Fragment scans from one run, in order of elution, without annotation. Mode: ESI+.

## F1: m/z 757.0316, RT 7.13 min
ions = [(81.065, 3), (117.084, 8), (137.104, 4), (157.115, 4), (173.152, 4), (175.133, 8), (185.113, 5), (214.155, 4), (273.195, 3), (286.862, 3), (301.220, 4), (342.914, 3), (369.271, 3), (409.267, 4), (438.278, 3), (445.236, 4), (753.505, 4), (753.557, 4), (753.594, 5), (754.053, 8), (754.552, 15), (757.031, 100)]

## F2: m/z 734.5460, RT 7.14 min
ions = [(101.091, 18), (115.073, 13), (115.107, 69), (117.086, 100), (118.090, 5), (157.118, 8), (159.136, 6), (173.110, 7), (173.151, 66), (174.152, 14), (175.130, 80), (176.133, 8), (203.159, 6), (215.145, 5), (231.196, 17), (233.173, 33), (234.172, 5), (289.241, 8), (291.219, 10), (305.868, 6), (349.257, 16), (731.516, 6)]

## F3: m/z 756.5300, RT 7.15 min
ions = [(81.025, 7), (108.079, 4), (115.070, 3), (115.107, 2), (117.085, 6), (173.150, 3), (185.133, 4), (214.153, 5), (215.142, 4), (231.199, 3), (233.176, 3), (243.181, 2), (244.163, 6), (284.881, 2), (389.254, 3), (445.236, 2), (582.389, 2), (753.591, 6), (754.049, 11), (754.555, 6), (754.590, 6), (756.529, 100)]

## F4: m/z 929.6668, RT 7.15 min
ions = [(117.086, 20), (157.122, 14), (175.133, 27), (186.118, 17), (215.147, 29), (233.176, 22), (244.165, 16), (273.191, 21), (291.213, 14), (331.223, 25), (389.245, 23), (447.302, 26), (563.377, 33), (621.421, 19), (679.451, 17), (737.504, 39), (795.540, 23), (853.595, 28), (911.623, 22), (920.646, 15), (927.692, 15), (929.671, 100)]

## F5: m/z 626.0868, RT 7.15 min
ions = [(193.769, 2), (540.003, 3), (541.011, 4), (622.028, 21), (623.031, 100), (624.034, 19)]

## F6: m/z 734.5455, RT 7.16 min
ions = [(99.077, 5), (101.092, 11), (115.069, 14), (115.106, 69), (117.086, 98), (118.090, 9), (173.151, 100), (174.151, 10), (175.130, 45), (176.135, 8), (203.164, 12), (231.193, 20), (232.186, 6), (233.173, 48), (234.174, 13), (290.229, 6), (291.220, 14), (292.223, 7), (349.263, 14), (350.261, 11), (407.299, 9), (465.344, 11)]

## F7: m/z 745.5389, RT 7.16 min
ions = [(81.025, 17), (81.063, 14), (87.038, 19), (99.074, 22), (101.089, 27), (108.085, 15), (115.071, 32), (115.106, 74), (117.086, 68), (166.124, 27), (173.151, 100), (174.151, 15), (175.129, 57), (185.133, 31), (214.153, 89), (231.192, 48), (233.175, 38), (234.176, 21), (243.174, 37), (272.196, 37), (272.698, 23), (301.217, 16)]

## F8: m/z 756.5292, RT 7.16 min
ions = [(83.083, 2), (99.075, 2), (115.107, 4), (117.084, 2), (173.149, 5), (214.155, 2), (233.176, 2), (243.174, 2), (244.162, 3), (272.199, 2), (313.194, 2), (445.236, 2), (554.361, 3), (612.421, 2), (639.967, 2), (691.686, 2), (737.498, 2), (753.592, 6), (754.048, 12), (754.109, 2), (754.559, 14), (756.529, 100)]

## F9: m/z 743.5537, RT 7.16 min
ions = [(81.025, 37), (99.075, 26), (101.091, 20), (108.081, 27), (115.106, 54), (117.084, 32), (159.134, 16), (173.150, 100), (175.130, 61), (185.131, 29), (214.153, 67), (231.194, 36), (233.175, 28), (243.176, 62), (251.190, 11), (272.192, 17), (291.217, 18), (301.217, 13), (347.281, 10), (369.261, 14), (429.281, 9), (741.572, 10)]

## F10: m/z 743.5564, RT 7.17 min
ions = [(81.025, 27), (101.091, 22), (108.082, 14), (115.073, 10), (115.106, 66), (117.087, 79), (157.119, 11), (173.152, 100), (175.131, 38), (185.132, 36), (214.154, 83), (231.196, 31), (233.174, 30), (234.174, 15), (243.176, 55), (272.197, 29), (272.699, 18), (289.233, 11), (291.215, 15), (301.219, 22), (301.717, 15), (371.244, 17)]

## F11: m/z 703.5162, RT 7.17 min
ions = [(99.075, 30), (101.090, 30), (108.080, 27), (115.069, 25), (116.074, 16), (117.087, 99), (149.055, 11), (157.118, 32), (159.136, 9), (166.122, 30), (175.130, 84), (176.132, 14), (233.175, 43), (234.175, 22), (291.217, 14), (349.256, 13), (365.136, 100), (366.128, 9), (367.269, 12), (407.309, 17), (484.358, 11), (701.507, 11)]

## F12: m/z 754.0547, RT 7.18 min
ions = [(115.071, 29), (115.107, 60), (117.088, 32), (137.103, 25), (157.121, 28), (173.150, 60), (174.155, 23), (175.132, 35), (185.134, 79), (233.175, 39), (243.171, 23), (269.246, 29), (272.198, 41), (301.216, 23), (301.724, 40), (415.327, 24), (429.284, 25), (603.409, 26), (751.512, 24), (751.599, 27), (752.065, 24), (754.045, 100)]

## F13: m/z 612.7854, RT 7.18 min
ions = [(81.026, 30), (99.076, 44), (108.081, 84), (115.071, 35), (117.087, 51), (137.105, 30), (157.120, 41), (166.126, 52), (175.132, 100), (177.117, 32), (186.121, 35), (195.144, 21), (195.803, 36), (215.141, 25), (224.167, 37), (233.172, 37), (244.165, 44), (331.210, 23), (389.247, 30), (447.287, 40), (505.341, 46), (563.383, 35)]

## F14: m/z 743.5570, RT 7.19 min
ions = [(81.025, 34), (101.092, 13), (108.084, 18), (115.070, 19), (115.107, 61), (117.087, 69), (173.150, 100), (174.154, 17), (175.128, 28), (185.131, 43), (214.153, 76), (231.195, 29), (233.171, 41), (243.176, 45), (272.195, 32), (273.199, 14), (289.233, 14), (291.223, 15), (301.212, 13), (369.260, 13), (371.242, 16), (427.309, 13)]

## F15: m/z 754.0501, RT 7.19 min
ions = [(115.106, 12), (138.108, 10), (173.150, 48), (175.134, 12), (185.128, 22), (186.120, 15), (206.131, 10), (214.154, 23), (215.159, 17), (231.193, 17), (243.174, 11), (272.195, 14), (301.226, 10), (331.213, 16), (371.239, 14), (389.251, 10), (496.336, 14), (563.386, 10), (620.456, 10), (746.535, 11), (751.590, 15), (754.049, 100)]

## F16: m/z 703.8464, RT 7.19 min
ions = [(87.038, 9), (101.091, 10), (108.080, 17), (115.070, 19), (117.086, 66), (137.103, 33), (146.110, 6), (157.121, 6), (159.136, 8), (166.124, 21), (175.131, 54), (199.126, 7), (204.148, 8), (233.170, 23), (291.218, 19), (309.228, 9), (309.277, 8), (365.136, 100), (366.140, 24), (483.346, 12), (599.445, 8), (657.479, 9)]

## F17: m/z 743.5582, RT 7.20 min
ions = [(81.024, 17), (99.076, 10), (101.087, 11), (115.074, 18), (115.107, 65), (116.114, 12), (117.087, 51), (166.122, 11), (173.150, 100), (175.130, 49), (185.131, 48), (214.152, 55), (231.194, 28), (233.173, 26), (243.177, 45), (272.194, 24), (272.700, 15), (289.235, 13), (291.215, 12), (301.219, 17), (429.283, 15), (487.326, 12)]

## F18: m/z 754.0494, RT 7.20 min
ions = [(81.028, 18), (115.109, 19), (117.087, 30), (157.116, 25), (173.149, 12), (175.131, 15), (214.160, 16), (231.193, 19), (233.171, 17), (244.174, 13), (255.162, 15), (267.177, 13), (272.076, 11), (272.192, 21), (279.220, 12), (302.206, 11), (389.246, 16), (467.308, 12), (487.320, 16), (735.473, 11), (752.541, 16), (754.051, 100)]

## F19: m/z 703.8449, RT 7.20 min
ions = [(87.038, 9), (99.073, 11), (108.082, 31), (115.072, 24), (117.087, 64), (137.102, 29), (157.119, 12), (159.142, 5), (166.127, 13), (175.130, 46), (204.149, 10), (233.174, 36), (234.178, 6), (262.195, 13), (291.216, 14), (300.223, 8), (309.277, 6), (365.135, 100), (366.136, 5), (425.307, 8), (599.438, 9), (700.343, 7)]

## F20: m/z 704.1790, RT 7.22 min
ions = [(99.075, 6), (101.091, 14), (108.080, 20), (115.071, 11), (117.086, 52), (137.104, 16), (157.120, 24), (166.124, 16), (175.131, 43), (176.131, 9), (204.152, 6), (233.176, 33), (234.181, 9), (253.186, 8), (291.204, 8), (337.098, 6), (349.258, 15), (365.080, 7), (365.135, 100), (366.142, 17), (483.353, 10), (702.564, 6)]

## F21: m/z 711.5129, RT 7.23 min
ions = [(101.089, 19), (108.081, 36), (115.071, 54), (117.087, 48), (137.102, 67), (157.120, 17), (166.127, 19), (175.128, 63), (186.119, 48), (195.805, 22), (215.140, 19), (233.172, 55), (234.830, 21), (244.165, 17), (273.192, 27), (291.215, 24), (331.226, 18), (365.132, 100), (366.139, 79), (447.288, 35), (709.478, 17), (709.560, 56)]

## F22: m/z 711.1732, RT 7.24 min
ions = [(99.074, 20), (101.087, 24), (108.082, 43), (115.073, 20), (117.087, 100), (137.103, 55), (157.098, 21), (157.118, 20), (166.125, 38), (175.130, 50), (186.121, 21), (195.146, 19), (204.154, 22), (233.176, 53), (244.163, 28), (365.137, 74), (366.137, 46), (505.337, 25), (563.387, 19), (679.463, 23), (708.587, 18), (709.567, 52)]

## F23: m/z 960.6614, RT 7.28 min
ions = [(99.077, 3), (117.087, 7), (175.131, 10), (186.118, 5), (191.122, 3), (235.168, 6), (244.153, 3), (302.707, 3), (312.189, 3), (389.249, 4), (476.831, 3), (523.077, 3), (535.495, 4), (679.464, 4), (912.607, 3), (949.160, 4), (957.189, 10), (957.673, 7), (958.171, 14), (958.328, 3), (958.693, 10), (960.666, 100)]

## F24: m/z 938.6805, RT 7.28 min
ions = [(87.038, 19), (99.074, 60), (108.079, 22), (115.068, 33), (117.088, 39), (137.102, 38), (157.121, 19), (175.130, 100), (204.148, 42), (224.174, 24), (231.153, 18), (233.172, 75), (234.186, 19), (262.195, 61), (291.219, 40), (320.240, 19), (349.259, 33), (349.763, 16), (358.261, 17), (407.306, 26), (475.293, 21), (599.440, 19)]

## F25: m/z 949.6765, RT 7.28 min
ions = [(99.074, 31), (101.091, 58), (115.070, 44), (117.087, 69), (175.130, 76), (186.120, 38), (215.142, 52), (233.171, 51), (244.162, 36), (302.209, 34), (387.239, 27), (447.297, 39), (563.379, 30), (619.408, 30), (621.411, 29), (735.497, 30), (737.492, 36), (795.547, 29), (945.637, 83), (946.143, 100), (946.646, 84), (947.137, 34)]

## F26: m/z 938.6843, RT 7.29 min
ions = [(87.038, 20), (99.075, 25), (101.090, 20), (108.082, 31), (115.070, 22), (117.086, 49), (157.119, 35), (159.133, 16), (166.130, 22), (175.131, 100), (195.148, 26), (204.157, 15), (229.139, 13), (233.173, 50), (234.171, 14), (262.196, 44), (291.214, 56), (329.249, 12), (349.261, 26), (407.302, 20), (425.307, 17), (541.394, 13)]

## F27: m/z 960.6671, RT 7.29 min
ions = [(232.120, 3), (272.186, 3), (331.221, 4), (358.222, 3), (360.745, 3), (429.089, 3), (447.297, 3), (679.463, 7), (680.460, 3), (735.484, 3), (751.471, 3), (795.548, 6), (797.560, 3), (847.912, 3), (853.591, 4), (854.571, 3), (882.617, 3), (957.178, 3), (957.686, 3), (958.188, 12), (958.685, 19), (960.661, 100)]

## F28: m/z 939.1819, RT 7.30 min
ions = [(87.038, 22), (99.074, 34), (101.091, 41), (108.080, 38), (115.073, 27), (117.086, 95), (157.120, 33), (159.134, 43), (166.125, 35), (175.129, 100), (195.146, 33), (204.156, 31), (224.169, 29), (233.174, 92), (262.196, 69), (291.215, 58), (291.718, 21), (320.741, 21), (349.261, 35), (407.301, 24), (483.350, 23), (657.472, 28)]

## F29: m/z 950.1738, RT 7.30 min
ions = [(99.075, 59), (101.090, 63), (115.070, 36), (117.085, 87), (157.118, 34), (175.130, 60), (186.122, 66), (233.172, 43), (244.167, 49), (273.188, 100), (302.208, 79), (331.225, 54), (389.250, 37), (447.292, 40), (563.381, 36), (621.413, 51), (679.458, 36), (737.497, 37), (795.549, 34), (945.648, 36), (946.137, 64), (946.634, 44)]

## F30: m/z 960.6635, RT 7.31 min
ions = [(115.073, 3), (117.085, 3), (157.101, 3), (175.131, 4), (231.168, 2), (281.167, 2), (293.198, 2), (355.062, 2), (371.089, 2), (384.274, 2), (563.383, 3), (603.416, 2), (621.437, 3), (738.509, 2), (851.559, 2), (853.565, 2), (957.195, 3), (957.679, 3), (958.184, 13), (958.692, 8), (958.874, 2), (960.663, 100)]

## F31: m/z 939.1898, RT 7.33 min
ions = [(87.038, 18), (99.074, 53), (101.092, 22), (108.080, 41), (115.072, 38), (117.086, 91), (137.103, 26), (157.118, 47), (159.135, 17), (166.125, 17), (175.130, 100), (176.132, 18), (195.145, 28), (204.151, 24), (233.172, 72), (262.198, 49), (291.218, 45), (291.717, 26), (349.259, 30), (465.341, 17), (715.525, 17), (773.568, 16)]

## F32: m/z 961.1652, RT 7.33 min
ions = [(117.086, 2), (329.198, 2), (331.226, 2), (359.022, 3), (563.367, 2), (564.393, 3), (621.415, 6), (679.460, 5), (680.477, 3), (737.503, 2), (795.545, 2), (853.586, 3), (854.567, 2), (911.622, 2), (950.162, 2), (956.722, 2), (957.694, 2), (958.184, 10), (958.684, 11), (959.172, 7), (959.658, 11), (961.167, 100)]

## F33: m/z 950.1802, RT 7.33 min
ions = [(117.087, 47), (157.117, 90), (175.129, 44), (186.121, 58), (244.165, 54), (273.186, 70), (302.206, 93), (331.223, 43), (389.261, 48), (447.296, 100), (476.330, 42), (505.336, 82), (563.378, 87), (621.424, 72), (679.461, 81), (737.501, 98), (795.542, 76), (796.552, 62), (853.589, 53), (911.625, 43), (946.141, 59), (946.653, 42)]

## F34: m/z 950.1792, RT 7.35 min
ions = [(99.076, 34), (115.071, 46), (117.086, 40), (157.117, 43), (175.130, 100), (233.172, 64), (244.164, 32), (273.186, 81), (360.249, 36), (389.259, 54), (447.290, 69), (505.331, 46), (621.418, 56), (679.461, 84), (680.457, 35), (737.503, 81), (738.513, 32), (795.545, 89), (796.543, 38), (853.582, 43), (911.628, 37), (946.143, 32)]

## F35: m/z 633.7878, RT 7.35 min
ions = [(79.060, 26), (87.038, 30), (99.076, 39), (108.080, 66), (117.087, 100), (137.102, 72), (157.119, 34), (166.124, 54), (175.130, 70), (195.147, 66), (195.802, 64), (215.149, 31), (233.175, 48), (234.176, 24), (283.262, 24), (291.210, 25), (389.251, 26), (427.300, 23), (447.294, 38), (505.330, 32), (563.380, 27), (621.415, 25)]

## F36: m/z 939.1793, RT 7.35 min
ions = [(87.037, 20), (99.075, 33), (101.090, 32), (108.081, 39), (115.071, 32), (117.086, 70), (137.103, 16), (157.122, 26), (175.130, 94), (195.150, 11), (204.152, 26), (231.158, 12), (233.174, 100), (262.194, 50), (291.216, 57), (292.219, 13), (300.221, 13), (320.238, 31), (329.239, 12), (349.260, 38), (367.270, 15), (466.353, 11)]

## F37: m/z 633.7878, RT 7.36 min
ions = [(99.076, 18), (101.091, 27), (108.081, 100), (115.071, 20), (117.087, 94), (137.102, 68), (157.118, 20), (166.125, 48), (175.131, 76), (186.122, 37), (195.141, 16), (195.803, 47), (215.146, 62), (233.173, 35), (244.165, 36), (273.192, 26), (291.214, 20), (389.251, 20), (447.293, 34), (505.335, 33), (563.379, 17), (621.413, 15)]

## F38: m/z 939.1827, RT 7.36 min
ions = [(87.038, 25), (99.075, 37), (101.091, 30), (108.081, 28), (115.071, 43), (117.086, 100), (137.103, 18), (157.118, 39), (159.136, 14), (166.125, 14), (175.130, 96), (195.148, 15), (204.152, 37), (233.171, 55), (262.192, 28), (271.192, 13), (291.213, 41), (291.720, 15), (320.236, 18), (349.260, 38), (367.269, 16), (657.473, 12)]

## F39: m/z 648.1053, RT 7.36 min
ions = [(87.041, 4), (99.076, 3), (108.080, 5), (117.088, 5), (155.073, 3), (157.116, 2), (175.129, 10), (193.770, 7), (194.105, 4), (233.114, 3), (233.173, 9), (325.225, 4), (337.048, 5), (337.103, 100), (338.110, 14), (387.226, 3), (444.257, 3), (447.287, 3), (525.364, 3), (560.361, 3), (621.431, 3), (648.109, 49)]

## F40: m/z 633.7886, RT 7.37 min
ions = [(81.026, 21), (99.075, 45), (101.091, 21), (108.081, 100), (115.070, 29), (117.086, 100), (137.102, 78), (157.119, 27), (166.125, 79), (175.131, 75), (186.123, 23), (195.145, 25), (195.802, 33), (215.147, 71), (224.169, 26), (233.172, 41), (244.162, 26), (253.845, 27), (273.187, 25), (447.290, 27), (563.373, 20), (621.414, 25)]

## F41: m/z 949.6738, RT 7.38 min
ions = [(101.090, 55), (117.086, 100), (175.131, 58), (186.121, 43), (215.142, 47), (244.164, 65), (273.185, 70), (302.208, 68), (331.223, 40), (360.248, 41), (389.252, 58), (447.294, 85), (505.335, 90), (563.376, 62), (621.416, 72), (679.464, 86), (737.498, 84), (738.504, 63), (795.541, 91), (796.546, 44), (853.587, 85), (911.626, 49)]

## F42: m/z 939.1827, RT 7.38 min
ions = [(87.039, 18), (99.075, 51), (101.090, 45), (108.080, 30), (115.069, 88), (117.087, 89), (157.119, 53), (159.131, 22), (166.125, 21), (175.129, 80), (204.150, 51), (224.169, 25), (233.173, 100), (262.194, 50), (291.218, 80), (291.715, 19), (320.234, 33), (349.257, 46), (349.761, 17), (407.302, 29), (407.798, 19), (425.308, 24)]

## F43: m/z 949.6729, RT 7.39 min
ions = [(99.075, 45), (101.091, 37), (115.071, 42), (117.085, 38), (175.129, 52), (215.143, 42), (244.165, 100), (273.185, 83), (302.209, 53), (331.227, 61), (389.261, 50), (418.289, 44), (447.297, 64), (505.338, 52), (563.380, 59), (621.423, 68), (679.462, 92), (737.499, 81), (738.510, 36), (795.542, 94), (853.583, 89), (911.636, 39)]

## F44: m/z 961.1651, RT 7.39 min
ions = [(313.195, 1), (389.275, 2), (445.278, 1), (447.295, 1), (505.329, 1), (603.403, 1), (621.414, 1), (679.467, 1), (680.461, 2), (737.502, 1), (738.510, 2), (795.540, 1), (853.576, 3), (854.586, 1), (957.634, 1), (957.708, 1), (958.185, 4), (958.286, 1), (958.690, 4), (959.190, 4), (959.244, 1), (961.167, 100)]

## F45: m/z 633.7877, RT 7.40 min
ions = [(81.024, 22), (99.075, 30), (108.080, 71), (115.070, 31), (117.087, 100), (137.103, 71), (157.119, 18), (166.122, 27), (175.131, 36), (195.145, 21), (195.802, 38), (215.149, 44), (224.168, 32), (233.175, 36), (244.167, 31), (253.847, 22), (273.176, 18), (302.207, 23), (389.253, 38), (447.289, 42), (505.330, 24), (621.422, 25)]

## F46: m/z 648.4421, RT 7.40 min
ions = [(87.039, 2), (108.081, 6), (117.086, 9), (137.105, 6), (155.079, 3), (175.131, 6), (193.774, 3), (244.160, 3), (267.176, 3), (337.104, 100), (338.105, 10), (438.282, 3), (648.440, 53)]

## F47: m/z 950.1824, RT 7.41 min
ions = [(99.076, 57), (101.089, 54), (117.088, 70), (175.130, 58), (186.121, 75), (215.145, 85), (233.172, 49), (244.165, 90), (273.187, 79), (302.204, 77), (331.221, 94), (389.253, 72), (418.291, 55), (447.298, 59), (505.334, 82), (563.377, 83), (621.415, 95), (679.454, 100), (737.505, 84), (795.541, 83), (853.583, 66), (911.630, 79)]

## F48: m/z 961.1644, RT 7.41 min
ions = [(117.086, 1), (252.146, 1), (345.232, 1), (371.234, 2), (388.212, 1), (427.795, 1), (563.383, 2), (622.018, 1), (673.434, 1), (680.456, 1), (737.483, 1), (737.523, 1), (738.523, 1), (795.552, 2), (853.564, 2), (854.584, 1), (911.680, 1), (957.696, 1), (958.198, 5), (958.688, 4), (959.186, 4), (961.167, 100)]

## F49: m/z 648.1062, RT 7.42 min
ions = [(99.077, 4), (101.092, 2), (108.080, 6), (117.085, 6), (137.106, 3), (166.125, 3), (175.067, 2), (175.133, 6), (193.767, 4), (204.084, 4), (215.144, 4), (233.172, 3), (247.052, 4), (299.164, 3), (337.104, 100), (338.110, 13), (389.238, 2), (447.285, 4), (505.354, 3), (563.384, 4), (634.079, 2), (648.107, 91)]

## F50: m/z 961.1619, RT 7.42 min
ions = [(157.121, 1), (253.196, 1), (260.086, 1), (273.186, 1), (337.110, 1), (389.269, 1), (447.295, 1), (563.375, 1), (564.393, 1), (621.417, 3), (680.455, 1), (738.489, 1), (795.553, 2), (853.600, 1), (911.628, 2), (912.613, 1), (957.711, 1), (958.184, 4), (958.691, 6), (959.182, 5), (959.422, 1), (961.165, 100)]

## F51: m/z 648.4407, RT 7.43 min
ions = [(99.076, 3), (117.087, 5), (137.102, 3), (155.074, 2), (175.125, 3), (232.113, 2), (233.172, 2), (244.161, 2), (337.104, 100), (338.106, 9), (389.254, 2), (438.288, 3), (467.314, 2), (621.414, 2), (648.441, 65)]

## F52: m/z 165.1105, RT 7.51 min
ions = [(83.053, 9), (119.951, 2), (119.970, 2), (124.082, 6), (125.080, 7), (137.092, 2), (148.083, 17), (154.958, 3), (165.110, 100)]

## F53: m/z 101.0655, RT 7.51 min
ions = [(77.935, 5), (90.944, 10), (98.991, 8), (101.066, 100)]

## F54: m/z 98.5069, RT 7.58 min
ions = [(77.992, 39), (86.998, 100), (87.072, 10), (89.931, 8), (90.943, 16), (96.006, 62), (97.005, 10)]

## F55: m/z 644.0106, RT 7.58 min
ions = [(101.062, 8), (167.076, 8), (214.909, 7), (260.149, 10), (380.687, 8), (394.783, 9), (398.997, 10), (405.031, 8), (418.209, 8), (454.788, 8), (479.236, 7), (487.704, 8), (511.681, 10), (533.716, 10), (580.808, 10), (592.402, 8), (602.374, 8), (608.753, 10), (610.109, 7), (619.171, 8), (621.956, 8), (644.014, 100)]

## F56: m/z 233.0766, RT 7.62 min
ions = [(101.939, 3), (105.029, 15), (116.938, 3), (163.076, 3), (164.966, 3), (167.949, 3), (168.926, 5), (170.922, 3), (181.970, 3), (191.014, 3), (192.981, 8), (196.915, 4), (197.011, 4), (200.052, 3), (208.889, 3), (209.061, 14), (211.057, 4), (217.089, 4), (221.959, 3), (226.923, 3), (228.957, 3), (233.077, 100)]

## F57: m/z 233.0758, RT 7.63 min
ions = [(105.029, 11), (106.035, 2), (115.069, 2), (120.955, 3), (128.948, 2), (133.963, 3), (147.977, 2), (160.995, 2), (162.004, 2), (167.947, 4), (179.003, 2), (181.015, 2), (192.967, 2), (196.937, 2), (197.008, 4), (201.936, 2), (214.926, 2), (215.019, 5), (218.018, 2), (226.889, 2), (230.965, 2), (233.076, 100)]

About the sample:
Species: Homo sapiens
MS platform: maXis
Run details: material: skin; clinical group: healthy
Dataset: DrugMetabolism
Keywords: fecal, urine, skin, healthy subjects, drug metabolism
MassIVE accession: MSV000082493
